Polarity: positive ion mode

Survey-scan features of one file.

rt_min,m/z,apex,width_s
1.42,150.060,1.3e2,5
1.42,133.034,8.3e1,5
1.47,169.012,2.6e2,3
1.47,242.984,1.8e2,4
1.47,222.057,8.7e1,4
1.47,227.011,7.0e1,4
1.48,337.075,2.3e2,3
1.48,449.951,1.1e2,2
1.48,113.028,9.3e1,3
1.48,405.963,8.2e1,4
1.48,141.022,7.8e1,4
1.48,143.039,7.0e1,3
1.50,393.964,3.1e2,3
1.50,437.952,2.7e2,3
1.50,129.021,2.6e2,4
1.50,139.005,2.4e2,4
1.50,409.001,1.2e2,2
1.50,111.013,8.1e1,4
1.50,322.077,7.6e1,5
1.51,157.015,8.5e1,4
1.67,165.054,2.6e2,7
1.69,123.047,2.5e2,8
1.73,141.962,7.2e1,26
1.81,322.075,1.1e2,14
1.82,330.047,6.7e1,4
1.84,332.121,2.5e2,3
1.84,113.039,9.2e1,3
1.88,165.052,4.3e2,3
1.88,307.068,2.8e2,4
1.88,136.078,2.5e2,4
1.88,147.048,9.1e1,3
1.88,307.574,8.2e1,3
1.88,166.059,7.1e1,4
1.89,182.078,5.6e2,3
1.89,613.121,1.8e2,5
1.89,346.040,1.5e2,3
1.89,101.027,1.4e2,4
1.89,123.050,8.7e1,4
1.89,183.086,7.5e1,3
1.89,308.077,7.3e1,4
1.96,132.102,4.3e2,3
1.96,348.062,2.1e2,3
1.98,269.100,3.3e2,4
2.05,132.101,5.7e2,4
2.05,152.059,1.2e2,3
2.05,133.108,8.8e1,2
2.16,229.151,1.1e2,2
2.38,158.964,8.3e1,30
2.55,120.080,6.6e2,4
2.55,121.088,1.3e2,3
2.64,384.097,9.4e1,2
2.66,158.964,8.6e1,23
2.71,220.115,2.6e2,3
2.73,219.131,1.3e2,3
2.78,219.047,1.0e2,2
2.85,219.047,1.2e2,3
2.93,474.148,3.7e2,3
3.03,158.964,8.8e1,45
3.06,501.093,9.1e1,3
3.15,448.171,3.9e2,3
3.19,188.068,5.0e2,3
3.20,205.094,2.5e2,3
3.26,561.206,1.5e2,4
3.35,231.166,1.4e2,3
3.60,581.109,4.0e3,3
3.60,1161.201,8.5e1,3
3.60,613.102,7.6e1,4
3.60,608.062,7.0e1,3
3.64,438.171,8.1e1,3
3.64,177.055,9.0e1,5
3.79,595.122,1.0e2,5
3.79,1214.114,9.4e1,4
3.80,582.117,3.4e3,4
3.80,1161.207,2.6e2,3
3.80,613.105,1.8e2,6
3.80,563.102,1.7e2,3
3.80,1742.291,1.2e2,2
3.80,1215.112,1.2e2,3
3.80,608.071,1.1e2,3
3.81,579.098,1.5e2,3
3.81,634.016,7.8e1,6
3.86,408.161,9.6e1,2
3.86,245.181,1.0e2,3
3.89,565.115,3.9e3,3
3.89,547.108,9.8e1,4
3.92,665.041,1.1e2,3
3.92,612.126,2.2e3,3
3.92,664.028,1.6e2,4
3.92,449.083,1.6e2,4
3.92,633.105,6.9e1,4
3.93,643.110,1.2e2,3
3.98,727.170,6.7e1,3
4.00,595.126,1.3e2,3
4.01,337.042,9.0e1,3
4.05,592.073,6.6e1,3
4.06,566.122,3.9e3,4
4.06,547.108,2.9e2,3
4.06,1129.218,1.8e2,2
4.06,1183.126,1.1e2,3
4.06,587.105,1.1e2,3
4.06,618.028,8.4e1,3
4.07,245.182,7.9e1,4
4.08,957.053,1.1e2,3
4.08,340.059,6.8e2,3
4.08,341.069,1.6e2,3
4.08,729.996,1.4e2,3
4.08,433.995,9.0e1,4
4.09,437.969,1.0e2,4
4.10,611.132,1.0e2,5
4.11,449.082,1.4e3,3
4.16,565.113,4.5e3,4
4.16,547.116,1.7e2,4
4.17,547.107,1.5e2,4
4.24,236.178,2.6e2,5
4.29,596.131,2.2e3,3
4.29,433.093,1.8e2,3
4.29,648.037,1.5e2,3
4.29,649.042,1.3e2,3
4.29,617.105,9.5e1,3
4.29,1242.134,8.3e1,4
4.34,480.197,2.3e2,3
4.38,179.072,6.7e1,3
4.39,757.145,3.9e3,3
4.39,595.131,2.8e2,4
4.41,787.154,4.5e3,3
4.41,482.214,2.7e2,4
4.42,626.139,2.2e3,3
4.42,678.040,1.3e2,3
4.42,679.052,1.1e2,4
4.42,647.121,7.8e1,3
4.42,819.138,7.4e1,4
4.44,535.111,3.8e2,3
4.46,480.197,2.1e2,3
4.50,482.215,1.8e2,4
4.52,683.101,3.7e2,3
4.56,433.091,2.9e2,4
4.64,339.058,2.8e2,3
4.65,503.163,3.3e2,3
4.65,341.127,9.3e1,4
4.66,757.144,2.1e2,3
4.66,311.119,8.3e1,4
4.66,593.110,8.0e1,4
4.68,787.158,9.8e1,3
4.68,147.046,7.4e1,3
4.69,331.145,7.1e1,3
4.71,463.099,2.5e2,3
4.74,449.084,2.0e2,3
4.74,339.060,1.4e2,3
4.75,113.970,6.6e1,40
4.77,321.050,1.6e2,3
4.85,801.162,7.1e3,3
4.85,177.057,7.8e1,2
4.85,854.069,7.4e1,3
4.86,741.149,2.5e3,4
4.86,493.105,5.6e2,3
4.86,331.068,5.3e2,3
4.87,771.152,8.0e3,4
4.88,825.063,1.1e2,3
4.89,793.141,7.0e1,5
4.90,655.143,3.6e2,3
4.90,509.106,6.8e1,3
4.95,515.123,2.2e2,3
5.03,639.148,1.2e3,3
5.06,609.144,9.5e1,3
5.07,158.963,1.1e2,74
5.10,577.119,3.6e2,4
5.12,625.136,3.3e2,3
5.12,741.149,3.1e2,3
5.15,801.160,1.3e2,4
5.17,771.158,3.1e2,4
5.23,353.072,2.7e2,3
5.26,859.128,2.7e2,3
5.28,588.049,9.5e1,4
5.29,493.094,3.9e3,3
5.29,985.184,8.1e2,3
5.29,495.113,4.8e2,4
5.29,1038.097,1.1e2,4
5.29,492.099,1.0e2,5
5.29,331.067,7.8e1,4
5.29,592.021,7.5e1,3
5.32,463.098,2.1e2,2
5.33,214.176,8.2e1,3
5.34,158.961,1.2e2,8
5.49,744.161,6.9e1,3
5.50,831.167,2.2e2,2
5.52,493.109,3.9e2,4
5.52,745.144,1.2e2,3
5.53,719.167,5.0e2,4
5.53,689.160,4.1e2,4
5.53,515.124,1.4e2,4
5.53,754.200,7.4e1,3
5.64,659.155,8.7e1,4
5.67,801.164,2.6e2,4
5.72,689.164,5.1e2,4
5.72,689.159,3.8e2,4
5.78,411.018,2.3e2,4
5.83,557.133,2.3e2,3
5.86,113.969,6.7e1,26
6.13,689.163,9.0e1,6
6.36,130.971,6.8e1,104
6.39,761.176,9.0e2,4
6.40,557.131,3.9e2,4
6.40,801.165,1.5e2,4
6.40,824.239,6.7e1,3
6.41,796.207,2.0e2,4
6.49,158.964,1.3e2,122
6.93,113.969,6.8e1,156
7.07,331.067,6.2e2,5
7.10,527.124,2.7e2,5
7.15,275.190,6.5e2,4
7.15,351.199,4.5e2,4
7.15,293.203,4.3e2,4
7.15,710.319,3.5e2,3
7.15,711.326,2.7e2,4
7.15,364.117,1.7e2,5
7.15,195.136,1.7e2,5
7.15,276.197,1.5e2,4
7.15,266.053,8.3e1,6
7.15,385.134,7.2e1,3
7.16,681.376,7.8e1,3
7.29,527.125,1.8e2,5
7.53,158.963,1.2e2,26
7.58,295.217,3.7e2,5
7.58,714.355,3.0e2,4
7.58,385.150,9.8e1,5
7.58,266.053,8.2e1,6
7.59,353.214,4.0e2,3
7.59,277.208,2.5e2,5
7.59,195.136,2.5e2,5
7.59,715.358,2.2e2,3
7.59,307.077,1.0e2,5
7.59,149.134,9.8e1,6
7.59,366.135,7.9e1,5
7.68,483.213,1.7e2,4
7.69,179.140,3.9e2,5
7.69,161.132,3.4e2,4
7.69,482.204,2.9e2,4
7.69,197.151,1.3e2,6
7.69,238.061,1.3e2,5
7.69,279.085,1.2e2,6
7.69,453.255,7.0e1,4
7.70,197.153,1.3e2,5
7.70,269.075,1.2e2,4
7.77,130.970,6.6e1,11
7.87,158.963,1.3e2,102
7.94,549.271,3.5e2,5
7.94,567.281,1.7e2,4
7.95,638.196,1.1e2,5
7.95,639.194,7.2e1,5
7.95,607.270,6.8e1,5
8.19,130.970,7.0e1,60
9.09,409.139,1.5e2,5
9.10,387.162,6.1e2,6
9.10,432.217,2.7e2,8
9.11,418.205,1.2e2,7
9.11,105.075,7.8e1,6
9.12,409.144,1.5e2,7
9.90,158.963,1.1e2,72
10.31,353.254,4.2e2,5
10.31,699.307,4.2e2,5
10.31,694.353,2.2e2,5
10.31,497.282,1.9e2,4
10.31,659.319,1.8e2,5
10.31,730.237,1.4e2,5
10.31,367.131,1.0e2,4
10.31,335.247,8.7e1,4
10.31,695.347,8.2e1,3
10.32,261.216,8.6e1,5
10.43,476.250,2.9e2,5
10.48,518.291,1.3e3,5
10.58,694.353,2.7e2,4
10.59,353.254,4.6e2,5
10.59,699.308,4.5e2,3
10.59,730.238,1.5e2,5
10.60,335.246,1.2e2,8
10.66,476.251,4.0e2,4
10.71,518.292,9.6e2,4
10.78,158.966,7.5e1,6
10.89,158.963,7.4e1,8
10.96,277.207,5.4e2,5
11.14,505.232,1.7e2,5
11.14,487.222,1.3e2,7
11.15,333.228,5.9e2,7
11.15,505.227,1.6e2,5
11.15,527.209,1.4e2,7
11.16,158.964,6.6e1,46
11.20,478.265,9.4e2,4
11.20,337.258,8.3e1,4
11.21,337.263,8.5e1,5
11.26,520.304,2.5e3,5
11.26,542.290,8.3e1,4
11.29,635.160,7.7e1,4
11.29,633.162,6.8e1,6
11.31,579.250,2.7e2,6
11.34,537.273,1.8e2,5
11.35,353.256,2.8e2,5
11.35,497.284,9.0e1,3
11.37,522.252,2.6e2,7
11.47,478.265,1.1e3,5
11.47,527.210,7.6e1,7
11.48,487.216,2.4e2,6
11.48,333.229,1.5e2,7
11.48,469.209,1.4e2,7
11.49,487.221,2.6e2,6
11.51,507.244,6.8e1,8
11.52,520.304,2.1e3,5
11.53,335.244,2.4e2,6
11.58,532.313,1.3e2,6
11.58,579.240,8.0e1,5
11.59,353.254,5.8e2,5
11.59,537.271,4.2e2,5
11.59,261.217,1.0e2,4
11.71,337.259,1.1e2,7
11.71,597.267,7.3e1,8
11.76,279.223,1.3e2,6
11.86,496.315,1.0e2,4
12.11,454.270,2.8e2,5
12.17,496.310,9.6e2,5
12.24,522.322,2.2e2,4
12.52,522.327,1.6e2,6
12.96,337.261,1.8e2,9
13.01,531.370,8.3e1,4
13.09,531.370,6.8e1,7
13.27,337.262,8.3e1,13
13.59,270.090,7.6e1,12
13.59,541.153,7.4e1,5
13.60,965.470,9.5e1,5
13.60,506.223,7.2e1,6
13.61,465.236,3.1e2,12
13.61,447.227,2.2e2,8
13.61,483.245,1.1e2,12
13.61,965.454,1.0e2,6
13.61,505.225,2.6e2,12
13.61,302.968,8.4e1,11
13.62,311.245,7.3e2,12
13.62,539.158,1.7e2,13
13.63,270.087,8.3e1,9
14.15,279.225,1.4e2,5
14.21,549.384,1.0e2,8
14.21,531.374,2.2e2,8
14.21,733.399,2.2e2,8
14.21,711.423,1.4e2,5
14.22,711.413,1.3e2,5
14.22,384.180,6.5e1,7
14.27,734.405,8.2e1,6
14.28,143.963,7.1e1,54
14.29,599.371,7.9e1,4
14.29,600.378,7.4e1,4
14.29,617.380,7.1e1,4
14.30,633.381,8.2e1,6
14.32,139.992,9.7e1,91
14.37,143.966,6.8e1,4
14.57,184.985,7.9e1,36
14.62,256.257,7.8e1,4
14.64,539.164,1.1e2,8
14.65,637.265,9.9e1,4
14.65,466.241,9.8e1,17
14.66,311.248,1.1e2,19
14.66,506.227,7.1e1,13
14.68,447.228,3.3e2,20
14.69,465.236,3.5e2,20
14.69,505.225,2.2e2,20
14.70,539.158,1.2e2,5
14.80,139.992,9.0e1,22
14.93,243.880,9.6e1,19
14.98,541.173,6.9e1,14
15.09,313.264,1.5e2,28
15.09,184.985,1.5e2,48
15.09,541.172,8.5e1,6
15.11,139.991,2.1e2,46
15.12,507.241,2.1e2,27
15.12,111.525,1.6e2,48
15.12,141.986,1.0e2,16
15.14,541.181,7.0e1,3
15.14,112.019,4.4e2,54
15.15,143.964,1.2e2,22
15.15,112.522,1.0e2,44
15.20,140.998,1.0e2,36
15.24,111.020,8.1e2,59
15.24,100.514,2.3e2,45
15.24,243.883,8.9e1,10
15.30,559.095,8.9e1,3
15.31,593.240,2.8e2,4
15.31,113.020,1.0e2,42
15.33,143.964,1.2e2,31
15.36,427.280,6.7e1,8
15.42,507.245,7.2e1,8
15.45,383.259,6.7e1,9
15.46,564.510,7.4e1,12
15.46,141.000,7.2e1,6
15.48,538.500,6.9e1,29
15.55,550.492,7.0e1,3
15.58,564.517,8.1e1,9
15.59,578.527,7.6e1,25
15.59,620.571,7.3e1,18
15.62,592.540,7.6e1,14
15.68,937.515,1.3e2,12
15.68,184.987,8.0e1,15
15.69,580.544,8.8e1,15
15.69,564.511,8.0e1,10
